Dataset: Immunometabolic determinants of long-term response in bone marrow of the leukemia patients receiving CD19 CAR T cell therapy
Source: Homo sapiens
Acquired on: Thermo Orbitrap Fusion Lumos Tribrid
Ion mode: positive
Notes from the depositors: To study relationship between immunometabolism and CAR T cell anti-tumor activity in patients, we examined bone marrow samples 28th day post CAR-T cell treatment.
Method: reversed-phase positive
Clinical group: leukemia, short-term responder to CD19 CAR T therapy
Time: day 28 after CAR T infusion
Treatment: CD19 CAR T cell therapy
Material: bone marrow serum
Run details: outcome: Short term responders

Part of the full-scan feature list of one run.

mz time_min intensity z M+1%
126.1364 0.61 8.9e5 - -
125.9862 0.62 1.6e6 - -
130.9664 0.63 1.2e6 - -
116.9661 0.66 5.8e6 - -
140.9820 0.66 2.1e6 1 9
140.9820 0.69 2.2e6 - -
128.9507 0.69 1.7e6 - -
125.9862 0.72 1.7e6 - -
130.0079 0.73 1.1e6 - -
128.9507 0.74 1.5e6 - -
130.0161 0.79 8.9e5 - -
129.0199 0.81 5.7e6 - -
105.0032 0.81 2.4e6 - -
256.9084 0.81 2.1e6 - -
228.9137 0.81 1.9e6 - -
100.0242 0.81 1.6e6 - -
210.9030 0.81 1.1e6 - -
120.9808 0.82 7.0e6 - -
144.9920 0.83 3.3e6 1 11
156.0141 0.83 2.0e6 - -
251.9296 0.83 1.3e6 - -
198.9400 0.84 4.4e6 - -
279.9244 0.84 2.6e6 - -
241.9642 0.84 2.3e6 - -
365.3885 0.84 1.7e6 - -
129.0226 0.84 1.7e6 - -
233.9317 0.84 1.5e6 - -
309.4153 0.84 1.1e6 - -
146.0298 0.85 1.2e6 1 15
162.0074 0.85 1.2e6 - -
163.0026 0.85 1.2e6 - -
126.9832 0.85 9.6e5 - -
129.9791 0.86 6.2e6 1 6
171.9918 0.86 5.8e6 1 6
257.9772 0.86 3.9e6 - -
273.9548 0.86 3.7e6 - -
385.9020 0.86 3.6e6 1 9
132.9981 0.86 2.5e6 - -
374.3939 0.86 1.8e6 - -
223.9892 0.86 1.7e6 1 24
259.9370 0.86 1.3e6 - -
147.9897 0.86 1.3e6 - -
498.8137 0.86 1.3e6 - -
369.9245 0.86 1.0e6 - -
148.9758 0.87 6.7e6 - -
458.8559 0.87 5.7e6 1 17
234.9613 0.87 5.0e6 - -
152.0360 0.87 3.1e6 1 13
368.8557 0.87 2.8e6 - -
328.8980 0.87 2.2e6 1 14
140.0019 0.87 2.1e6 - -
241.9997 0.87 2.1e6 1 25
588.8140 0.87 2.1e6 1 25
218.9106 0.87 2.0e6 - -
200.9729 0.87 1.8e6 - -
123.0404 0.87 1.7e6 - -
218.9838 0.87 1.5e6 - -
106.9631 0.87 1.4e6 - -
318.4206 0.87 1.2e6 - -
448.8337 0.87 1.1e6 - -
487.3577 0.87 1.1e6 2 51
495.3466 0.87 1.1e6 - -
116.9859 0.87 9.8e5 - -
250.9388 0.88 6.0e6 1 6
156.0142 0.88 2.2e6 1 13
236.9212 0.88 2.1e6 - -
431.3843 0.88 1.8e6 2 29
112.9784 0.88 1.8e6 - -
386.8663 0.88 1.6e6 1 15
357.4000 0.88 9.7e5 - -
422.3791 0.88 9.0e5 - -
552.3368 0.88 8.9e5 - -
130.0862 0.89 5.1e6 - -
346.9085 0.89 3.2e6 1 14
604.7914 0.89 2.2e6 - -
492.8439 0.89 2.1e6 - -
380.8966 0.89 1.5e6 - -
439.3731 0.89 1.4e6 - -
366.4053 0.89 1.3e6 - -
430.3680 0.89 1.3e6 - -
423.3957 0.89 9.9e5 - -
274.9501 0.89 9.4e5 - -
383.3994 0.89 8.8e5 - -
610.8081 0.91 2.4e6 - -
542.8209 0.91 2.3e6 - -
526.8429 0.91 1.4e6 - -
672.7792 0.91 1.1e6 - -
480.8502 0.92 5.2e6 - -
616.8251 0.92 5.2e6 - -
548.8380 0.92 5.2e6 1 13
684.8124 0.92 4.8e6 - -
412.8632 0.92 4.7e6 - -
752.7996 0.92 4.5e6 - -
402.9025 0.92 3.5e6 - -
334.9150 0.92 3.4e6 - -
820.7868 0.92 3.3e6 - -
668.8353 0.92 2.3e6 - -
600.8478 0.92 2.3e6 - -
464.8726 0.92 2.2e6 - -
532.8602 0.92 2.2e6 - -
